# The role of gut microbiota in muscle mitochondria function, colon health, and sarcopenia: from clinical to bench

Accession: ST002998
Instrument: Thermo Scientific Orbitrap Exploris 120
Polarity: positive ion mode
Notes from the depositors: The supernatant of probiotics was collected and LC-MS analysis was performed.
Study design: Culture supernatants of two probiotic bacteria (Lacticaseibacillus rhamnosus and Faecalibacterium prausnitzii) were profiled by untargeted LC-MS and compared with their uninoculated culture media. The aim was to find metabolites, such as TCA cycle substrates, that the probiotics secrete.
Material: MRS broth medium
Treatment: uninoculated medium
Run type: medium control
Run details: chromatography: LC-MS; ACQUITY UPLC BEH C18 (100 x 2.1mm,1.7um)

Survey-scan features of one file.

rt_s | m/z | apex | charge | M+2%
112 | 577.4 | 1.6e6 | - | -
112 | 739.5 | 1.6e6 | - | -
112 | 670.4 | 1.3e6 | - | -
112 | 641.1 | 1.3e6 | - | -
112 | 1113.2 | 1.3e6 | - | -
112 | 975.1 | 1.1e6 | - | -
112 | 84.1 | 1.0e6 | - | -
112 | 1076.7 | 9.4e5 | 1 | -
112 | 1077.0 | 9.4e5 | - | -
112 | 1077.4 | 9.4e5 | - | -
112 | 739.8 | 9.0e5 | - | -
112 | 100.1 | 8.2e5 | - | -
112 | 97.1 | 7.9e5 | - | -
112 | 823.3 | 7.8e5 | - | -
112 | 532.8 | 7.7e5 | - | -
112 | 723.1 | 7.4e5 | - | -
112 | 103.1 | 7.3e5 | - | -
112 | 626.4 | 7.3e5 | - | -
112 | 801.5 | 6.8e5 | - | -
112 | 676.8 | 6.6e5 | - | -
112 | 691.4 | 6.1e5 | - | -
112 | 1061.7 | 5.9e5 | - | -
112 | 430.3 | 5.7e5 | - | -
112 | 241.1 | 5.4e5 | - | -
113 | 762.5 | 6.0e6 | 1 | -
113 | 330.2 | 5.1e6 | 1 | -
113 | 723.8 | 1.8e6 | - | -
113 | 273.1 | 1.8e6 | - | -
113 | 953.1 | 1.4e6 | - | -
113 | 1112.7 | 1.2e6 | 1 | -
113 | 144.1 | 1.2e6 | - | -
113 | 715.5 | 9.3e5 | 1 | -
113 | 1135.2 | 9.2e5 | - | -
113 | 1134.7 | 8.3e5 | 1 | -
113 | 730.1 | 7.5e5 | - | -
113 | 762.8 | 7.2e6 | 1 | -
113 | 211.1 | 5.6e6 | 1 | -
113 | 763.2 | 4.9e6 | - | -
113 | 619.4 | 3.8e6 | 1 | -
113 | 738.5 | 1.5e6 | - | -
113 | 178.1 | 1.3e6 | - | -
113 | 352.2 | 9.1e5 | - | -
113 | 729.8 | 7.6e5 | - | -
113 | 715.8 | 6.2e5 | - | -
113 | 822.5 | 5.8e5 | - | -
114 | 329.1 | 3.9e6 | - | -
114 | 619.9 | 2.6e6 | - | -
114 | 504.3 | 2.3e6 | - | -
114 | 670.8 | 1.5e6 | - | -
114 | 452.3 | 1.4e6 | - | -
114 | 738.8 | 1.3e6 | - | -
114 | 655.8 | 1.3e6 | - | -
114 | 753.1 | 9.3e5 | - | -
114 | 504.8 | 7.9e5 | - | -
114 | 761.8 | 7.9e5 | - | -
114 | 834.3 | 6.7e5 | - | -
114 | 475.3 | 6.6e5 | - | -
114 | 250.1 | 6.3e5 | - | -
114 | 823.5 | 5.9e5 | - | -
114 | 834.8 | 5.7e5 | - | -
115 | 474.8 | 1.7e6 | - | -
115 | 298.1 | 1.2e6 | - | -
115 | 754.2 | 8.7e5 | - | -
115 | 184.1 | 8.1e5 | - | -
115 | 762.2 | 7.2e5 | - | -
115 | 834.6 | 7.1e5 | - | -
115 | 777.5 | 4.3e6 | - | -
115 | 777.2 | 3.6e6 | 1 | -
115 | 380.2 | 1.5e6 | - | -
115 | 452.8 | 6.1e5 | - | -
115 | 776.8 | 5.9e5 | - | -
115 | 738.1 | 5.6e5 | - | -
116 | 186.1 | 6.8e6 | - | -
116 | 777.8 | 3.4e6 | - | -
116 | 316.2 | 1.6e6 | - | -
116 | 834.0 | 6.3e5 | - | -
116 | 793.2 | 6.2e5 | - | -
116 | 569.4 | 6.2e5 | - | -
117 | 88.1 | 6.1e6 | - | -
117 | 474.3 | 4.3e6 | - | -
117 | 169.1 | 2.7e6 | - | -
117 | 641.4 | 2.4e6 | 1 | -
117 | 526.3 | 2.2e6 | - | -
117 | 227.1 | 1.8e6 | - | -
117 | 753.5 | 1.1e6 | - | -
117 | 753.1 | 1.1e6 | - | -
117 | 526.8 | 1.1e6 | - | -
117 | 599.4 | 9.9e5 | - | -
117 | 845.3 | 8.2e5 | - | -
117 | 845.6 | 7.6e5 | - | -
117 | 836.5 | 7.2e5 | - | -
117 | 163.1 | 6.4e5 | - | -
117 | 856.1 | 5.9e5 | - | -
117 | 641.9 | 1.5e6 | 1 | -
117 | 350.2 | 1.4e6 | - | -
117 | 844.6 | 7.2e5 | - | -
117 | 672.9 | 7.1e5 | - | -
117 | 844.8 | 5.7e5 | - | -
117 | 856.4 | 5.5e5 | 1 | -
117 | 760.4 | 5.5e5 | - | -
117 | 984.6 | 5.4e5 | - | -
118 | 86.1 | 2.4e6 | - | -
118 | 338.2 | 9.3e5 | - | -
118 | 202.1 | 8.8e5 | - | -
118 | 185.2 | 7.7e5 | - | -
118 | 848.6 | 6.3e5 | 1 | -
118 | 953.6 | 5.7e5 | - | -
119 | 792.2 | 3.1e6 | - | -
119 | 792.5 | 3.0e6 | - | -
119 | 791.8 | 2.9e6 | 1 | -
119 | 806.5 | 2.8e6 | 1 | -
119 | 806.9 | 2.8e6 | - | -
119 | 376.2 | 2.6e6 | 1 | -
119 | 253.2 | 2.2e6 | - | -
119 | 554.3 | 1.9e6 | - | -
119 | 201.1 | 1.7e6 | - | -
119 | 663.9 | 1.4e6 | - | -
119 | 767.2 | 1.3e6 | - | -
119 | 309.1 | 1.3e6 | - | -
119 | 975.1 | 1.2e6 | - | -
119 | 836.2 | 1.2e6 | - | -
119 | 821.2 | 1.1e6 | 1 | -
119 | 768.2 | 1.1e6 | - | -
119 | 715.1 | 1.0e6 | - | -
119 | 394.2 | 9.4e5 | - | -
119 | 850.9 | 8.6e5 | - | -
119 | 996.6 | 8.4e5 | - | -
119 | 835.9 | 8.0e5 | 1 | -
119 | 997.1 | 8.0e5 | - | -
119 | 1041.7 | 7.4e5 | - | -
119 | 759.5 | 6.5e5 | - | -
119 | 645.4 | 6.4e5 | - | -
119 | 791.5 | 6.0e5 | - | -
119 | 744.8 | 5.5e5 | - | -
119 | 496.8 | 5.0e6 | - | -
119 | 807.2 | 2.1e6 | - | -
119 | 188.1 | 2.1e6 | - | -
119 | 663.4 | 1.8e6 | - | -
119 | 685.1 | 1.7e6 | 1 | -
119 | 700.1 | 1.6e6 | - | -
119 | 821.5 | 1.4e6 | - | -
119 | 699.8 | 1.3e6 | - | -
119 | 588.4 | 1.2e6 | 1 | -
119 | 554.8 | 1.0e6 | - | -
119 | 821.9 | 9.9e5 | - | -
119 | 714.5 | 9.5e5 | - | -
119 | 782.8 | 9.1e5 | - | -
119 | 865.6 | 8.8e5 | - | -
119 | 752.5 | 8.4e5 | - | -
119 | 850.5 | 8.3e5 | - | -
119 | 752.8 | 8.3e5 | - | -
119 | 744.5 | 8.0e5 | - | -
119 | 591.4 | 7.7e5 | - | -
119 | 441.3 | 7.4e5 | - | -
119 | 194.1 | 6.7e5 | - | -
119 | 183.1 | 6.4e5 | - | -
119 | 660.4 | 6.3e5 | - | -
119 | 797.1 | 6.0e5 | - | -
119 | 878.4 | 5.6e5 | - | -
119 | 72.1 | 5.6e5 | - | -
120 | 304.2 | 5.6e6 | - | -
120 | 685.4 | 1.4e6 | - | -
120 | 548.8 | 1.1e6 | - | -
120 | 1018.6 | 9.3e5 | 1 | -
120 | 576.9 | 8.1e5 | - | -
120 | 672.9 | 6.2e5 | - | -
121 | 287.1 | 1.1e6 | - | -
121 | 112.1 | 3.0e6 | - | -
121 | 455.2 | 2.7e6 | 1 | -
121 | 548.3 | 2.3e6 | - | -
121 | 225.2 | 1.8e6 | - | -
121 | 250.1 | 8.5e5 | - | -
121 | 336.2 | 7.6e5 | - | -
121 | 674.4 | 7.2e5 | - | -
121 | 716.9 | 5.6e5 | - | -
122 | 356.2 | 3.7e6 | 1 | -
122 | 308.2 | 2.6e6 | - | -
122 | 216.1 | 1.6e6 | - | -
122 | 714.8 | 1.0e6 | - | -
122 | 199.1 | 6.3e5 | - | -
122 | 525.3 | 5.6e5 | - | -
123 | 378.2 | 1.0e6 | - | -
123 | 689.1 | 9.5e5 | - | -
123 | 142.1 | 7.7e5 | - | -
123 | 836.2 | 7.2e5 | - | -
123 | 401.3 | 7.0e5 | - | -
123 | 657.4 | 6.3e5 | - | -
123 | 215.1 | 2.5e6 | - | -
123 | 570.4 | 1.9e6 | 1 | -
123 | 259.1 | 1.3e6 | - | -
123 | 570.9 | 1.1e6 | - | -
123 | 689.8 | 7.4e5 | - | -
123 | 543.3 | 6.5e5 | - | -
123 | 271.1 | 5.8e5 | - | -
124 | 316.2 | 1.4e6 | - | -
124 | 328.2 | 5.4e5 | - | -
125 | 273.1 | 2.0e6 | 1 | 17
125 | 782.2 | 1.8e6 | - | -
125 | 346.2 | 1.8e6 | 1 | -
125 | 704.1 | 1.2e6 | - | -
